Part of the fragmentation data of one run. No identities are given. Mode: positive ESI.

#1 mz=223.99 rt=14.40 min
|Ion m/z|I [%]|
|-----|-----|
|68.94|35|
|82.87|52|
|92.97|14|
|121.11|16|
|125.10|68|
|126.18|22|
|163.08|22|
|163.99|23|
|164.88|84|
|177.16|31|
|178.09|23|
|182.93|100|
|200.89|17|
|203.06|12|
|205.08|22|
|205.96|18|
|207.06|25|
|224.14|25|

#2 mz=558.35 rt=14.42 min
|Ion m/z|I [%]|
|-----|-----|
|215.06|26|
|259.15|5|
|347.27|4|
|391.24|9|
|434.85|9|
|523.21|100|
|541.17|88|
|543.29|7|

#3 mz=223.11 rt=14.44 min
|Ion m/z|I [%]|
|-----|-----|
|68.91|33|
|82.93|49|
|98.99|6|
|124.93|53|
|163.04|40|
|176.97|100|
|181.01|4|
|182.03|10|
|202.22|5|
|204.63|6|
|205.22|14|
|223.00|10|

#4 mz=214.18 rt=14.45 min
|Ion m/z|I [%]|
|-----|-----|
|120.01|9|
|121.13|13|
|140.13|19|
|151.02|32|
|157.95|46|
|163.93|12|
|166.90|9|
|167.89|56|
|169.22|22|
|172.98|100|
|175.84|11|
|186.06|19|
|187.00|18|
|194.11|26|
|196.25|61|
|197.04|29|
|204.71|18|
|214.22|81|

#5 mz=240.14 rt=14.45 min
|Ion m/z|I [%]|
|-----|-----|
|151.92|77|
|164.15|8|
|195.02|36|
|198.99|9|
|219.11|7|
|219.64|7|
|222.11|19|
|223.07|100|
|240.17|20|

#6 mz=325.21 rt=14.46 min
|Ion m/z|I [%]|
|-----|-----|
|268.12|26|
|269.14|100|
|307.22|13|
|325.12|8|

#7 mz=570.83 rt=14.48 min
|Ion m/z|I [%]|
|-----|-----|
|183.79|16|
|281.14|25|
|380.22|29|
|387.00|15|
|409.21|21|
|423.07|22|
|424.78|7|
|489.23|59|
|498.43|25|
|506.97|59|
|511.54|28|
|513.79|11|
|525.24|39|
|527.51|49|
|535.48|27|
|552.42|100|
|553.49|83|
|561.42|13|

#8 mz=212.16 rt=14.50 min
|Ion m/z|I [%]|
|-----|-----|
|93.90|5|
|113.99|7|
|119.03|8|
|120.98|23|
|131.10|6|
|149.04|50|
|167.13|27|
|170.11|7|
|170.92|8|
|194.07|100|
|212.07|24|

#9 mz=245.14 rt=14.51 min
|Ion m/z|I [%]|
|-----|-----|
|82.96|5|
|100.88|5|
|110.96|49|
|128.92|18|
|168.95|68|
|187.02|100|
|200.24|14|
|227.02|50|

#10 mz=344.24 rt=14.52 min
|Ion m/z|I [%]|
|-----|-----|
|147.03|9|
|153.06|7|
|171.06|14|
|210.98|28|
|233.30|11|
|250.89|9|
|255.22|20|
|262.08|12|
|273.14|37|
|285.14|16|
|291.24|80|
|293.19|12|
|309.07|100|
|312.30|9|
|320.75|7|
|325.67|34|
|326.37|31|
|327.20|14|

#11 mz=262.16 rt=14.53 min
|Ion m/z|I [%]|
|-----|-----|
|216.18|5|
|220.95|11|
|241.04|9|
|244.16|13|
|245.21|100|
|262.27|12|

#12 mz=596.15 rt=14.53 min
|Ion m/z|I [%]|
|-----|-----|
|287.17|100|
|288.12|23|
|309.01|30|
|310.22|9|
|329.07|11|
|330.24|6|
|387.42|4|
|537.41|5|
|550.23|6|
|551.79|15|
|558.99|5|
|560.07|13|
|577.34|5|

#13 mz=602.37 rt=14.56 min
|Ion m/z|I [%]|
|-----|-----|
|215.22|28|
|303.25|11|
|347.31|14|
|391.19|16|
|435.27|9|
|479.30|11|
|566.81|13|
|567.35|100|
|584.63|25|
|585.22|70|
|593.24|5|

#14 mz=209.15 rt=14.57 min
|Ion m/z|I [%]|
|-----|-----|
|109.05|41|
|123.06|8|
|127.05|15|
|135.00|14|
|150.15|6|
|152.93|13|
|167.95|13|
|181.13|4|
|188.39|5|
|191.04|100|
|197.23|5|
|209.22|27|

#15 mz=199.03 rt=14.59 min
|Ion m/z|I [%]|
|-----|-----|
|68.94|22|
|71.91|12|
|78.96|11|
|80.91|25|
|82.99|48|
|92.99|19|
|94.99|20|
|96.91|50|
|99.94|17|
|106.99|26|
|110.88|18|
|114.03|20|
|121.05|23|
|128.06|13|
|139.13|9|
|157.95|55|
|180.94|19|
|199.11|100|

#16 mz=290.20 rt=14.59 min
|Ion m/z|I [%]|
|-----|-----|
|97.87|5|
|121.14|9|
|196.02|5|
|201.16|10|
|216.07|9|
|230.04|24|
|242.74|7|
|244.41|9|
|245.18|100|
|245.99|16|
|248.80|48|
|255.12|5|
|259.08|9|
|262.15|20|
|271.47|30|
|272.13|49|

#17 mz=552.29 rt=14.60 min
|Ion m/z|I [%]|
|-----|-----|
|184.05|98|
|185.04|6|
|273.47|6|
|437.23|8|
|471.15|7|
|506.78|5|
|517.55|16|
|524.48|10|
|534.23|26|
|535.21|100|
|541.13|4|
|544.87|4|

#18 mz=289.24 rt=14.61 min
|Ion m/z|I [%]|
|-----|-----|
|144.98|12|
|158.93|10|
|177.35|10|
|195.04|15|
|201.00|8|
|207.11|16|
|213.25|8|
|224.98|21|
|230.33|9|
|230.99|12|
|243.36|12|
|247.88|54|
|261.05|11|
|267.71|31|
|271.10|100|
|271.84|23|
|280.29|18|
|289.20|27|

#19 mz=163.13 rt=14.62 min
|Ion m/z|I [%]|
|-----|-----|
|72.99|6|
|88.96|37|
|90.94|18|
|100.96|6|
|104.99|9|
|106.93|100|
|121.07|22|
|121.97|33|
|135.01|7|
|139.90|9|
|140.47|6|
|142.06|70|
|145.09|28|
|150.80|21|
|151.31|28|
|153.52|7|
|159.94|10|
|163.10|34|

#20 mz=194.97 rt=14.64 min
|Ion m/z|I [%]|
|-----|-----|
|132.96|6|
|134.91|16|
|152.92|6|
|153.91|100|
|177.04|11|
|195.09|5|

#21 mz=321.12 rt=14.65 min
|Ion m/z|I [%]|
|-----|-----|
|99.99|13|
|156.09|72|
|187.23|18|
|189.18|16|
|208.73|10|
|234.21|7|
|244.67|10|
|250.17|8|
|259.43|9|
|261.08|36|
|271.14|22|
|276.15|8|
|279.27|12|
|283.26|19|
|285.22|11|
|293.39|9|
|303.17|100|
|321.10|16|

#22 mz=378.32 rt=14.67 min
|Ion m/z|I [%]|
|-----|-----|
|144.97|32|
|216.07|6|
|216.79|20|
|224.06|6|
|243.27|9|
|258.08|4|
|289.08|32|
|297.38|7|
|318.43|12|
|323.82|7|
|326.92|4|
|333.37|8|
|350.17|4|
|355.56|9|
|359.72|33|
|360.55|12|
|361.08|100|
|368.74|5|

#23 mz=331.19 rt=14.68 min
|Ion m/z|I [%]|
|-----|-----|
|108.90|4|
|123.17|9|
|150.99|100|
|165.05|6|
|175.25|6|
|193.12|5|
|229.21|4|
|239.20|6|
|257.24|11|
|271.18|15|
|285.25|8|
|295.12|10|
|313.22|69|
|331.36|9|

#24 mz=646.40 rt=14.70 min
|Ion m/z|I [%]|
|-----|-----|
|215.06|13|
|303.10|19|
|345.25|6|
|347.34|9|
|391.22|15|
|435.08|7|
|479.30|13|
|523.34|9|
|611.13|100|
|628.17|12|
|629.01|58|
|629.54|15|

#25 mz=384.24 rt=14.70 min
|Ion m/z|I [%]|
|-----|-----|
|139.10|15|
|154.91|28|
|172.88|36|
|177.03|69|
|199.18|14|
|261.03|14|
|294.24|8|
|295.10|16|
|311.24|8|
|313.28|23|
|320.94|100|
|321.64|14|
|331.01|26|
|338.90|8|
|340.30|16|
|365.65|10|
|366.27|40|
|367.12|47|

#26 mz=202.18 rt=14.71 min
|Ion m/z|I [%]|
|-----|-----|
|96.14|12|
|126.25|7|
|129.98|42|
|137.16|9|
|142.18|100|
|155.98|12|
|157.15|14|
|159.03|9|
|160.34|6|
|160.95|21|
|170.17|16|
|181.64|10|
|183.92|64|
|185.16|84|
|187.19|7|
|189.96|28|
|190.46|8|
|202.02|29|

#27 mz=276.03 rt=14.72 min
|Ion m/z|I [%]|
|-----|-----|
|149.10|5|
|170.32|4|
|203.76|10|
|221.06|7|
|226.10|5|
|232.26|8|
|235.01|100|
|248.09|7|
|252.67|4|
|258.04|21|
|258.98|13|
|267.11|6|
|274.33|5|
|276.30|16|

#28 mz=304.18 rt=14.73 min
|Ion m/z|I [%]|
|-----|-----|
|226.91|100|
|244.93|5|
|262.94|11|
|285.88|12|
|286.80|61|

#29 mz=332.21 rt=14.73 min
|Ion m/z|I [%]|
|-----|-----|
|104.75|24|
|151.06|48|
|152.14|36|
|152.96|28|
|176.17|26|
|186.12|23|
|194.06|18|
|227.08|66|
|237.19|21|
|258.12|49|
|260.40|27|
|272.32|16|
|286.21|17|
|290.58|16|
|296.09|57|
|314.22|100|
|314.90|50|
|317.03|41|

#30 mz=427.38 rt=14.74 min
|Ion m/z|I [%]|
|-----|-----|
|129.01|27|
|140.87|11|
|153.24|6|
|269.04|100|
|286.90|68|
|301.28|4|
|315.26|5|
|343.59|5|
|383.45|4|
|391.25|19|
|392.32|5|
|408.50|7|
|409.21|20|

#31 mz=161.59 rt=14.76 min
|Ion m/z|I [%]|
|-----|-----|
|77.00|6|
|118.91|100|
|119.97|9|
|120.97|4|
|131.81|5|
|134.00|4|
|137.06|6|
|141.55|5|

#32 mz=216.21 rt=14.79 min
|Ion m/z|I [%]|
|-----|-----|
|79.01|6|
|114.12|5|
|128.28|6|
|130.98|5|
|144.09|8|
|147.17|5|
|157.00|6|
|170.06|5|
|171.11|10|
|174.89|32|
|179.85|8|
|184.16|7|
|188.07|8|
|198.06|100|
|199.04|49|
|207.00|6|
|213.41|10|
|216.06|25|

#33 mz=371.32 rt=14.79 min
|Ion m/z|I [%]|
|-----|-----|
|111.07|5|
|129.00|37|
|146.87|40|
|187.22|5|
|198.95|6|
|241.07|23|
|259.03|100|
|272.53|5|
|291.03|9|
|314.52|5|
|327.14|4|
|329.16|9|
|329.79|7|
|335.09|5|
|347.84|10|
|353.32|27|
|354.27|6|
|354.88|8|

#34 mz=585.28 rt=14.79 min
|Ion m/z|I [%]|
|-----|-----|
|341.22|7|
|347.11|7|
|420.17|100|
|420.78|8|
|421.37|81|
|438.24|44|
|439.11|63|
|439.61|15|
|486.19|6|
|527.29|11|
|538.93|26|
|548.86|12|
|550.33|6|
|555.45|7|
|559.83|6|
|567.17|14|
|568.10|9|
|576.71|19|

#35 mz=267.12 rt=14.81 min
|Ion m/z|I [%]|
|-----|-----|
|109.12|8|
|117.09|8|
|149.05|8|
|165.15|7|
|185.03|7|
|201.32|14|
|209.07|10|
|210.91|10|
|213.10|16|
|221.08|27|
|222.06|9|
|223.29|7|
|225.91|27|
|231.00|23|
|249.01|100|
|249.52|9|
|257.69|17|
|267.25|34|

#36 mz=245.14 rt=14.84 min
|Ion m/z|I [%]|
|-----|-----|
|82.89|4|
|110.91|55|
|125.06|8|
|128.93|24|
|168.99|79|
|187.06|100|
|227.10|70|

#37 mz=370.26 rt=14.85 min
|Ion m/z|I [%]|
|-----|-----|
|263.11|6|
|281.42|11|
|299.14|100|
|316.43|7|
|317.14|76|
|325.00|5|
|325.52|5|
|328.44|9|
|328.97|6|
|334.95|8|
|352.12|35|
|360.79|15|
|370.27|5|

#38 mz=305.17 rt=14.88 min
|Ion m/z|I [%]|
|-----|-----|
|150.94|77|
|189.01|18|
|190.13|8|
|207.13|100|
|249.02|15|
|263.78|6|
|269.29|5|
|277.10|17|
|287.14|35|
|296.12|6|

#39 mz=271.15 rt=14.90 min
|Ion m/z|I [%]|
|-----|-----|
|226.06|25|
|235.11|16|
|243.02|5|
|253.02|100|
|271.08|6|

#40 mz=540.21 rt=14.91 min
|Ion m/z|I [%]|
|-----|-----|
|185.12|9|
|224.11|8|
|306.44|56|
|321.00|12|
|347.24|19|
|377.83|5|
|378.99|23|
|503.37|16|
|505.09|98|
|508.20|15|
|508.74|20|
|521.45|17|
|522.27|50|
|522.92|100|
|523.44|12|
|531.40|52|

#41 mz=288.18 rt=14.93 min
|Ion m/z|I [%]|
|-----|-----|
|120.95|12|
|137.07|20|
|150.21|13|
|152.03|22|
|224.42|24|
|232.17|18|
|234.17|25|
|238.17|17|
|243.15|92|
|246.33|15|
|247.24|55|
|251.94|67|
|255.98|30|
|256.87|15|
|260.50|33|
|270.16|52|
|271.00|100|
|288.13|60|

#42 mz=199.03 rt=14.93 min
|Ion m/z|I [%]|
|-----|-----|
|68.88|37|
|71.98|19|
|78.93|17|
|80.89|42|
|82.96|71|
|86.06|16|
|92.94|33|
|94.95|39|
|96.90|69|
|99.99|19|
|107.01|47|
|110.96|22|
|114.05|27|
|121.03|30|
|128.00|17|
|157.99|88|
|181.06|29|
|199.13|100|

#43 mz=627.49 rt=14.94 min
|Ion m/z|I [%]|
|-----|-----|
|273.57|14|
|308.26|11|
|317.35|18|
|370.38|5|
|392.27|19|
|435.09|13|
|444.88|27|
|457.46|5|
|481.09|100|
|493.18|19|
|522.50|38|
|528.95|13|
|535.56|16|
|571.90|22|
|580.96|11|
|599.30|26|
|627.45|18|

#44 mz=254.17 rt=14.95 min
|Ion m/z|I [%]|
|-----|-----|
|100.08|12|
|181.23|9|
|185.05|15|
|192.15|15|
|193.97|9|
|197.01|9|
|198.06|11|
|207.88|8|
|209.09|100|
|210.03|17|
|212.93|31|
|218.10|24|
|224.64|9|
|226.06|49|
|232.98|14|
|236.17|60|
|237.27|15|
|254.17|96|

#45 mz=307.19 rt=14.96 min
|Ion m/z|I [%]|
|-----|-----|
|108.98|22|
|136.98|5|
|179.13|6|
|219.10|5|
|253.14|5|
|271.09|12|
|289.11|100|
|290.13|13|

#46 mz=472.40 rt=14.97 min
|Ion m/z|I [%]|
|-----|-----|
|174.95|13|
|177.16|17|
|340.21|12|
|367.28|13|
|392.17|8|
|416.78|7|
|422.86|6|
|426.00|41|
|427.17|79|
|436.12|6|
|437.37|13|
|439.86|14|
|445.35|30|
|454.21|100|
|455.34|69|
|460.24|48|
|462.80|14|
|463.78|11|

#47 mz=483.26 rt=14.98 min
|Ion m/z|I [%]|
|-----|-----|
|229.03|14|
|303.14|22|
|319.09|22|
|321.28|100|
|338.17|7|
|339.47|9|
|345.18|13|
|363.22|14|
|375.32|16|
|387.23|13|
|411.20|38|
|423.58|6|
|429.30|21|
|447.27|70|
|451.11|6|
|456.26|6|
|465.19|96|
|466.30|8|

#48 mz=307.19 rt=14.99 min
|Ion m/z|I [%]|
|-----|-----|
|109.00|21|
|110.12|8|
|137.01|7|
|138.03|6|
|196.02|7|
|234.05|6|
|262.24|7|
|266.77|5|
|272.22|21|
|289.21|12|
|290.13|100|
|290.97|10|

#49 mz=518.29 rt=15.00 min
|Ion m/z|I [%]|
|-----|-----|
|402.37|48|
|454.61|11|
|456.32|58|
|457.12|10|
|471.74|56|
|472.76|48|
|480.44|48|
|482.12|15|
|483.14|57|
|500.11|90|
|500.82|66|
|509.05|100|

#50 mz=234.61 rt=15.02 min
|Ion m/z|I [%]|
|-----|-----|
|134.92|4|
|152.16|7|
|172.19|4|
|179.09|100|
|193.04|13|
|193.99|23|
|206.95|7|
|213.93|19|
|216.21|12|
|217.32|5|

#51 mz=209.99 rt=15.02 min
|Ion m/z|I [%]|
|-----|-----|
|120.97|6|
|127.06|100|
|141.16|6|
|152.99|9|
|154.08|8|
|166.06|10|
|168.15|18|
|168.98|56|
|173.84|11|
|181.20|10|
|186.88|13|
|187.40|8|
|189.17|12|
|191.14|23|
|192.01|25|
|194.23|38|
|195.05|9|
|210.07|30|

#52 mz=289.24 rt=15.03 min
|Ion m/z|I [%]|
|-----|-----|
|109.01|11|
|161.12|5|
|163.07|6|
|179.04|28|
|189.18|12|
|197.27|5|
|206.90|5|
|211.32|7|
|215.04|11|
|216.94|6|
|229.24|14|
|233.18|34|
|243.17|7|
|247.17|8|
|247.82|9|
|253.15|12|
|261.19|5|
|271.03|100|

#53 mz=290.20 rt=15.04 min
|Ion m/z|I [%]|
|-----|-----|
|162.90|17|
|179.96|24|
|189.15|16|
|197.16|18|
|211.19|24|
|216.03|28|
|228.89|42|
|230.19|48|
|233.20|16|
|233.99|19|
|245.11|72|
|245.96|26|
|248.06|20|
|248.81|35|
|262.07|23|
|272.13|100|
|272.91|45|
|289.97|47|

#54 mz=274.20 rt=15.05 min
|Ion m/z|I [%]|
|-----|-----|
|149.95|10|
|167.97|32|
|174.09|14|
|196.10|100|
|196.96|10|
|210.93|19|
|213.02|19|
|215.26|10|
|216.01|21|
|229.06|77|
|229.95|15|
|232.24|22|
|233.25|37|
|238.18|23|
|253.98|24|
|256.15|72|
|257.11|83|
|274.35|59|

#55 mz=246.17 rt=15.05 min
|Ion m/z|I [%]|
|-----|-----|
|187.11|31|
|188.13|69|
|190.09|6|
|228.01|8|
|228.97|100|
|246.16|10|

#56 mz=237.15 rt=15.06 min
|Ion m/z|I [%]|
|-----|-----|
|121.03|6|
|130.99|6|
|133.05|7|
|135.05|7|
|136.98|5|
|149.05|8|
|159.06|100|
|162.97|12|
|173.14|6|
|177.08|39|
|181.07|39|
|191.22|12|
|201.04|8|
|219.06|50|

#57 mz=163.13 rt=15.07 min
|Ion m/z|I [%]|
|-----|-----|
|88.90|29|
|90.95|8|
|106.94|100|
|117.04|4|
|120.87|20|
|121.96|28|
|133.30|8|
|141.90|34|
|142.56|10|
|145.08|25|
|150.79|10|
|163.16|18|

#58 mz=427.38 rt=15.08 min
|Ion m/z|I [%]|
|-----|-----|
|128.76|27|
|251.29|5|
|268.99|100|
|279.04|5|
|287.04|61|
|315.23|11|
|392.22|4|
|406.02|6|
|409.18|12|

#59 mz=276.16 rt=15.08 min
|Ion m/z|I [%]|
|-----|-----|
|142.09|30|
|162.47|5|
|184.21|47|
|223.15|5|
|230.12|5|
|233.22|7|
|234.89|100|
|240.17|10|
|245.15|13|
|247.07|9|
|249.91|6|
|252.47|6|
|258.19|21|
|259.18|35|
|261.18|7|
|263.31|8|
|267.15|12|
|276.39|16|

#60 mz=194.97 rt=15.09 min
|Ion m/z|I [%]|
|-----|-----|
|132.99|4|
|134.97|26|
|137.96|4|
|152.92|6|
|153.84|100|
|177.10|10|
|195.17|9|

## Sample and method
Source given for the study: sea water
MS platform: TSQ Vantage (Thermo Scientific)
Method: reverse phase LC, TSQ Vantage SRM, ESI
Setting: coastal bay, surface water
Material: surface seawater
Data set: MetaboLights MTBLS293 - GNPS Metabolites from surface seawater collected in Narragansett Bay
Keywords: sea water
